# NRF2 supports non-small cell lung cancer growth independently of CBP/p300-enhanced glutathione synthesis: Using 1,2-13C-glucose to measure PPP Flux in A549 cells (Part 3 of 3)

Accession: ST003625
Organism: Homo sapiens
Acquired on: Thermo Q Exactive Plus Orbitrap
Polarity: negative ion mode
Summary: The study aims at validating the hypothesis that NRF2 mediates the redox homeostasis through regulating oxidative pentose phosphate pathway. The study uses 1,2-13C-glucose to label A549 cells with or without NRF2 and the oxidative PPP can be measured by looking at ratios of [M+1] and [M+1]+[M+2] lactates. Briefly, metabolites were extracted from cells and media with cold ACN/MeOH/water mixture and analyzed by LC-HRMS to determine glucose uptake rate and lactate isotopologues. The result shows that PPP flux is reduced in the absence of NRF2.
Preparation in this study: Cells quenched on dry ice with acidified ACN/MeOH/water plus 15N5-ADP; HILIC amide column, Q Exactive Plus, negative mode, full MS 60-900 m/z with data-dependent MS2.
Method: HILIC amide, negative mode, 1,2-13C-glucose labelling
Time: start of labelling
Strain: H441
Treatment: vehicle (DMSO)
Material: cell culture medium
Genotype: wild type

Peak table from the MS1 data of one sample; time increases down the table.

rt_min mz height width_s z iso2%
3.34 248.846 2.1e5 5 - -
3.34 224.027 1.5e5 8 2 -
3.34 196.903 1.2e5 33 - -
3.34 140.962 9.8e4 5 - -
3.34 91.029 5.3e5 2 - -
3.34 237.950 1.6e5 34 - -
3.35 141.010 1.1e5 6 - -
3.35 449.063 8.4e4 10 - -
3.35 178.842 7.4e4 9 - -
3.36 313.931 8.1e5 47 - -
3.36 136.990 2.8e5 38 - -
3.36 170.990 1.3e5 2 - -
3.36 315.928 1.1e5 19 - -
3.37 116.971 8.8e4 4 - -
3.37 192.911 1.6e5 36 - -
3.38 125.899 2.1e5 2 - -
3.38 216.991 9.3e4 8 - -
3.38 117.927 9.5e5 2 - -
3.38 123.901 5.4e5 21 - -
3.38 91.029 5.0e5 3 - -
3.38 248.956 1.0e5 8 - -
3.38 116.968 7.6e4 7 - -
3.39 130.086 1.4e6 6 - -
3.39 187.097 5.4e5 3 1 -
3.39 137.035 2.5e5 12 - -
3.39 118.926 2.7e5 37 - -
3.39 314.930 2.5e5 22 - -
3.39 195.905 4.3e5 41 - -
3.39 125.899 1.5e5 1 - -
3.39 181.047 8.3e4 2 - -
3.40 292.946 1.6e5 20 - -
3.40 433.068 3.3e5 7 1 -
3.40 355.978 1.2e5 11 - -
3.40 217.013 9.0e4 11 - -
3.41 127.000 1.4e6 2 - -
3.41 272.883 5.9e5 36 - -
3.41 148.043 2.7e5 2 - -
3.41 217.106 8.8e4 8 - -
3.41 273.883 1.3e5 25 - -
3.41 408.068 1.2e5 2 - -
3.42 121.040 7.5e5 5 1 -
3.42 311.020 5.5e5 9 - -
3.42 216.030 2.9e5 8 - -
3.42 155.946 9.0e4 16 - -
3.42 148.905 8.8e4 4 - -
3.42 219.977 7.3e4 8 - -
3.42 117.927 9.4e5 2 - -
3.42 236.953 6.0e5 44 - -
3.42 217.011 1.9e5 21 - -
3.42 432.084 1.4e5 7 - -
3.42 233.978 8.7e4 6 - -
3.42 233.924 8.1e4 6 - -
3.43 203.022 2.1e5 44 - -
3.43 312.023 1.5e5 5 - -
3.43 111.019 1.3e5 36 - -
3.43 141.070 1.3e5 8 - -
3.43 121.040 6.8e5 1 - -
3.43 125.899 2.4e5 2 - -
3.44 127.000 1.4e6 2 - -
3.44 148.969 1.0e5 7 - -
3.44 116.971 9.7e4 4 - -
3.44 116.933 2.8e5 2 - -
3.44 141.010 1.6e5 6 - -
3.45 360.977 8.5e4 20 - -
3.45 314.980 7.3e4 20 - -
3.45 124.006 5.5e5 2 - -
3.45 125.899 2.3e5 1 - -
3.45 391.908 1.2e5 13 - -
3.45 216.992 9.9e4 7 - -
3.45 295.920 9.8e4 2 - -
3.45 408.569 7.6e4 7 - -
3.46 121.040 6.8e5 1 - -
3.46 199.987 9.9e4 37 - -
3.46 134.046 2.6e5 32 - -
3.46 125.899 2.4e5 3 - -
3.46 143.990 1.7e5 12 - -
3.46 140.961 1.7e5 2 - -
3.46 216.994 9.7e4 6 - -
3.46 292.891 8.0e4 13 - -
3.47 248.845 2.0e5 5 - -
3.47 148.906 9.1e4 2 - -
3.47 66.008 7.9e4 4 - -
3.47 216.898 8.9e4 9 - -
3.48 201.025 1.3e6 68 - -
3.48 158.938 1.3e6 67 - -
3.48 167.877 4.5e5 128 - -
3.48 116.933 2.7e5 2 - -
3.48 249.103 1.4e5 2 - -
3.48 174.992 2.0e5 67 - -
3.48 181.070 1.3e5 1 - -
3.49 71.013 6.3e5 2 - -
3.49 171.957 7.5e4 17 - -
3.49 146.024 7.1e4 7 - -
3.50 136.990 2.6e5 12 - -
3.50 216.935 7.1e4 6 - -
3.50 271.095 1.2e5 6 - -
3.51 123.901 7.1e5 27 - -
3.51 219.007 2.4e5 54 - -
3.51 284.990 1.6e5 32 - -
3.51 112.039 1.1e5 73 - -
3.51 112.998 7.5e4 16 - -
3.52 91.030 1.3e6 3 - -
3.52 219.043 1.5e5 6 - -
3.52 216.035 1.1e5 7 - -
3.52 63.991 2.3e5 19 - -
3.53 181.070 4.0e5 5 - -
3.53 374.992 3.6e5 36 - -
3.53 171.873 1.6e5 42 - -
3.53 117.048 9.2e4 3 - -
3.53 295.056 8.9e4 4 - -
3.53 197.048 7.3e4 2 - -
3.53 145.041 1.0e6 3 - -
3.53 298.142 1.1e5 4 - -
3.53 181.054 8.0e4 5 - -
3.53 198.074 7.2e4 2 - -
3.54 131.034 3.0e5 9 - -
3.54 248.956 9.8e4 4 - -
3.54 219.044 9.2e4 4 - -
3.54 75.007 3.0e5 35 - -
3.54 134.046 2.5e5 2 - -
3.54 140.985 2.5e5 37 - -
3.54 248.844 1.9e5 3 - -
3.54 245.055 7.3e4 5 - -
3.54 395.049 1.2e5 3 - -
3.54 95.979 1.0e5 5 - -
3.54 323.087 8.8e4 5 - -
3.55 101.023 1.2e6 6 1 -
3.55 215.032 9.4e5 6 - -
3.55 242.052 9.2e5 7 1 -
3.55 125.899 2.8e5 6 - -
3.55 280.988 2.5e5 8 - -
3.55 239.077 1.7e5 5 - -
3.55 105.018 1.7e5 8 - -
3.55 143.034 1.6e5 8 - -
3.55 85.028 1.4e5 4 - -
3.55 173.117 8.5e4 3 - -
3.55 310.105 8.3e4 5 - -
3.55 110.024 7.9e4 20 - -
3.55 74.032 7.6e4 8 - -
3.55 227.068 3.5e5 6 - -
3.55 255.196 9.2e4 4 - -
3.55 222.134 8.8e4 2 - -
3.56 71.013 1.1e6 5 - -
3.56 73.019 1.0e6 6 - -
3.56 103.030 6.9e5 6 - -
3.56 371.119 5.4e5 2 - -
3.56 133.041 4.7e5 6 - -
3.56 224.068 4.1e5 6 - -
3.56 87.007 3.3e5 7 - -
3.56 113.023 2.8e5 7 - -
3.56 150.048 2.7e5 5 - -
3.56 86.032 2.5e5 6 - -
3.56 114.027 2.4e5 6 - -
3.56 97.019 2.4e5 5 - -
3.56 246.121 2.1e5 6 - -
3.56 72.016 1.7e5 5 - -
3.56 370.123 1.3e5 3 - -
3.56 152.046 1.1e5 3 - -
3.56 393.573 8.4e4 5 - -
3.56 83.013 8.2e4 4 - -
3.56 296.126 7.4e4 1 - -
3.56 369.112 7.2e4 2 - -
3.56 117.018 1.0e6 15 1 -
3.56 179.055 8.7e5 6 1 -
3.56 114.055 8.2e5 4 1 -
3.56 161.045 2.3e5 6 - -
3.56 151.051 2.2e5 5 - -
3.56 202.025 1.9e5 41 - -
3.56 132.037 1.8e5 6 - -
3.56 87.035 1.7e5 5 - -
3.56 129.018 1.6e5 10 - -
3.56 124.990 1.3e5 5 - -
3.56 322.036 9.2e4 6 - -
3.56 185.045 8.4e4 7 - -
3.56 257.079 7.2e4 6 - -
3.57 127.030 2.4e5 4 - -
3.57 240.100 2.3e5 4 - -
3.57 255.063 1.5e5 4 - -
3.57 116.042 1.2e5 8 - -
3.57 300.010 1.1e5 7 - -
3.57 195.041 7.8e4 6 - -
3.57 223.073 2.0e5 4 - -
3.57 134.046 1.7e5 1 - -
3.57 248.089 1.5e5 4 - -
3.57 93.048 1.1e5 6 - -
3.57 347.545 9.0e4 5 - -
3.57 283.077 8.6e4 3 - -
3.58 186.099 8.6e5 6 - -
3.58 117.048 1.7e5 3 - -
3.58 92.042 1.2e5 2 - -
3.58 91.036 8.2e4 6 - -
3.58 249.095 1.3e6 6 1 -
3.58 222.076 1.2e6 6 1 29
3.58 115.039 6.4e5 48 - -
3.58 124.065 3.2e5 6 - -
3.58 72.992 2.1e5 19 - -
3.58 213.149 1.2e5 23 - -
3.58 62.984 1.2e5 11 - -
3.58 221.070 1.1e5 6 - -
3.58 263.985 1.0e5 4 - -
3.58 167.082 9.9e4 7 - -
3.59 218.006 1.0e6 68 - -
3.59 141.070 2.2e5 8 - -
3.59 141.010 2.2e5 6 - -
3.59 185.093 1.4e5 6 - -
3.59 183.102 8.2e4 7 - -
3.59 366.993 7.5e4 7 - -
3.59 202.036 1.3e5 6 - -
3.59 100.003 1.3e5 37 - -
3.60 140.963 2.1e5 2 - -
3.60 179.539 1.2e5 7 - -
3.60 95.980 1.0e5 3 - -
3.60 118.029 3.4e5 16 - -
3.61 125.899 2.0e5 3 - -
3.61 85.998 1.2e5 18 - -
3.61 99.924 1.1e5 3 - -
3.61 201.534 3.7e5 5 - -
3.61 210.931 3.1e5 16 - -
3.61 347.044 2.2e5 1 - -
3.61 159.938 1.9e5 32 - -
3.61 209.934 8.5e4 4 - -
3.61 359.015 7.8e4 29 - -
3.61 117.927 9.2e5 2 - -
3.61 404.078 3.1e5 5 - -
3.61 116.971 9.9e4 5 - -
3.62 141.010 2.5e5 4 - -
3.62 286.912 1.4e5 8 - -
3.62 216.991 1.0e5 3 - -
3.62 313.931 6.3e5 16 - -
3.62 171.065 5.3e5 4 1 -
3.62 283.029 1.2e5 23 - -
3.62 216.899 8.7e4 14 - -
3.62 169.086 7.7e4 18 - -
3.62 147.962 7.3e4 14 - -
3.62 180.087 7.2e4 13 - -
3.62 197.048 7.1e4 8 - -
3.63 173.081 2.7e5 5 - -
3.63 61.001 7.4e4 9 - -
3.63 342.062 5.8e5 5 1 -
3.63 248.846 1.9e5 15 - -
3.63 248.990 1.0e5 3 - -
3.63 157.544 1.0e5 7 - -
3.63 152.999 8.9e4 3 - -
3.63 193.014 7.6e4 8 - -
3.63 217.013 7.6e4 11 - -
3.63 144.029 7.0e4 4 - -
3.64 124.000 7.4e5 10 - -
3.64 232.924 4.8e5 17 - -
3.64 140.962 2.4e5 9 - -
3.64 125.899 2.3e5 3 - -
3.64 217.011 1.7e5 15 - -
3.64 119.946 1.5e5 15 - -
3.64 130.956 8.8e4 15 - -
3.64 314.980 7.5e4 4 - -
3.64 220.995 3.9e5 66 - -
3.64 391.908 9.6e4 7 - -
3.64 122.024 8.8e4 14 - -
3.64 209.004 8.6e4 19 - -
3.64 116.886 7.9e4 26 - -
3.64 405.081 7.6e4 5 - -
3.64 156.943 1.1e5 16 - -
3.64 116.971 1.0e5 3 - -
3.65 141.071 1.7e5 3 - -
3.65 249.103 1.4e5 2 - -
3.65 217.108 8.3e4 3 - -
3.65 141.020 2.5e5 28 - -
3.65 170.045 9.2e4 7 - -
3.66 122.023 8.2e4 2 - -
3.66 148.969 1.2e5 15 - -
3.67 124.000 6.7e5 3 - -
3.67 114.933 5.2e5 59 - -
3.67 141.010 2.4e5 9 - -
3.67 125.899 2.1e5 2 - -
3.67 346.552 1.2e5 2 - -
3.67 149.944 1.2e5 9 - -
3.67 363.057 1.6e5 5 - -
3.67 233.924 1.0e5 9 - -
3.67 434.051 8.0e4 7 - -
3.68 381.009 2.5e5 22 - -
3.68 281.983 7.8e4 11 - -
3.68 136.039 7.3e4 6 - -
3.69 141.069 2.2e5 4 - -
3.69 184.009 1.7e5 36 - -
3.69 217.104 8.4e4 3 - -
3.69 292.891 8.3e4 11 - -
3.69 193.921 7.0e4 7 - -
3.69 166.022 3.0e5 12 - -
3.69 448.079 9.4e4 7 - -
3.69 350.860 8.1e4 4 - -
3.70 124.000 6.8e5 26 1 -
3.70 154.946 6.6e5 28 - -
3.70 125.899 2.9e5 2 - -
3.70 143.990 2.3e5 15 - -
3.70 463.013 1.4e5 4 - -
3.70 446.099 9.1e4 5 - -
3.70 117.927 1.0e6 6 - -
3.70 284.056 1.7e5 5 - -
3.70 103.955 8.5e4 6 - -
3.70 202.072 1.6e5 2 - -
3.73 125.899 2.0e5 1 - -
3.73 418.057 1.3e5 11 - -
3.73 415.075 1.2e5 7 2 -
3.73 456.995 1.1e5 3 - -
3.73 102.055 8.6e4 9 - -
3.73 155.946 8.6e4 13 - -
3.73 137.026 7.7e4 22 - -
3.74 173.045 7.7e5 5 1 -
3.74 173.003 1.5e5 15 - -
3.74 256.961 1.3e5 7 - -
3.74 130.930 7.5e4 17 - -
3.74 188.056 3.4e5 3 - -
3.74 116.933 2.8e5 5 - -
3.74 165.021 8.4e4 3 - -
3.75 159.065 2.6e5 8 - -
3.75 141.070 2.2e5 3 - -
3.76 301.035 8.2e4 7 - -
3.76 140.962 2.4e5 2 - -
3.77 292.946 1.8e5 16 - -
3.77 187.060 1.2e5 9 - -
3.78 223.020 6.0e5 36 - -
3.78 125.899 2.5e5 3 - -
3.78 159.938 1.7e5 13 - -
3.78 355.065 1.1e5 9 - -
3.78 152.985 8.8e4 3 - -
3.78 147.945 2.5e5 28 - -
3.78 254.961 9.5e4 15 - -
3.78 141.091 7.6e4 18 - -
3.78 216.994 7.1e4 6 - -
3.79 62.020 1.7e5 24 - -
3.79 101.980 8.4e4 14 - -
3.79 330.976 7.6e4 3 - -
3.79 117.927 1.0e6 11 - -
3.79 140.962 2.5e5 2 - -
3.79 141.010 2.4e5 8 - -
3.79 61.971 2.1e5 2 - -
3.79 60.001 1.7e5 2 - -
3.80 125.899 3.0e5 4 - -
3.80 60.019 2.6e5 2 - -
3.80 387.026 1.2e5 6 - -
3.80 137.939 8.6e4 12 - -
3.80 255.196 8.5e4 15 - -
3.80 126.055 8.1e4 33 - -
3.80 420.073 2.7e5 10 - -
3.80 321.064 1.2e5 1 - -
3.80 224.877 8.6e4 5 - -
3.81 218.999 1.3e5 11 - -
3.81 216.992 9.4e4 6 - -
3.81 416.581 8.1e4 2 - -
3.82 145.050 1.1e6 8 1 -
3.82 223.038 8.2e5 12 - -
3.82 248.956 9.2e4 5 - -
3.82 421.076 8.7e4 9 - -
3.82 179.047 8.1e4 3 - -
3.82 217.107 8.9e4 4 - -
3.82 138.987 7.1e4 5 - -
3.83 60.019 3.1e5 5 - -
3.83 60.031 1.7e5 3 - -
3.83 364.727 9.0e4 4 - -
3.83 214.987 7.9e4 2 - -
3.83 299.056 3.8e5 4 1 -
3.83 201.996 2.7e5 2 - -
3.84 169.877 4.5e5 111 - -
3.84 141.070 2.2e5 3 - -
3.84 290.985 1.4e5 2 - -
3.84 201.043 1.1e5 6 - -
3.84 61.032 8.0e4 11 - -
3.84 99.007 8.7e5 3 - -
3.84 115.002 3.0e5 30 - -
3.84 62.003 2.3e5 5 - -
3.84 130.991 1.9e5 5 - -
3.84 249.100 1.8e5 8 - -
3.84 216.944 1.2e5 3 - -
3.84 74.032 7.1e4 4 - -
3.85 398.124 3.3e5 5 - -
3.85 223.539 2.2e5 12 - -
3.85 369.097 1.3e5 4 - -
3.85 95.979 1.1e5 5 - -
3.85 346.260 9.8e4 5 - -
3.85 266.046 9.8e4 9 - -
3.85 95.981 9.1e4 2 - -
3.85 363.096 7.7e4 2 - -
3.85 185.081 7.5e4 11 - -
3.85 161.045 4.0e5 5 - -
3.85 425.123 3.5e5 3 - -
3.85 380.105 1.8e5 3 - -
3.85 327.057 1.5e5 2 - -
3.85 269.212 9.3e4 8 - -
3.85 187.024 9.1e4 3 - -
3.85 166.014 8.0e4 3 - -
3.85 185.045 8.0e4 15 - -
3.86 298.102 1.0e6 3 1 -
3.86 172.108 5.6e5 2 - -
3.86 140.963 1.9e5 3 - -
3.86 61.972 1.8e5 3 - -
3.86 462.109 8.0e4 3 - -
3.86 316.024 1.4e6 2 1 -
3.86 390.064 8.6e5 2 1 -
3.86 154.098 8.2e5 2 1 -
3.86 198.088 7.1e5 2 - -
3.86 455.187 6.5e5 2 1 -
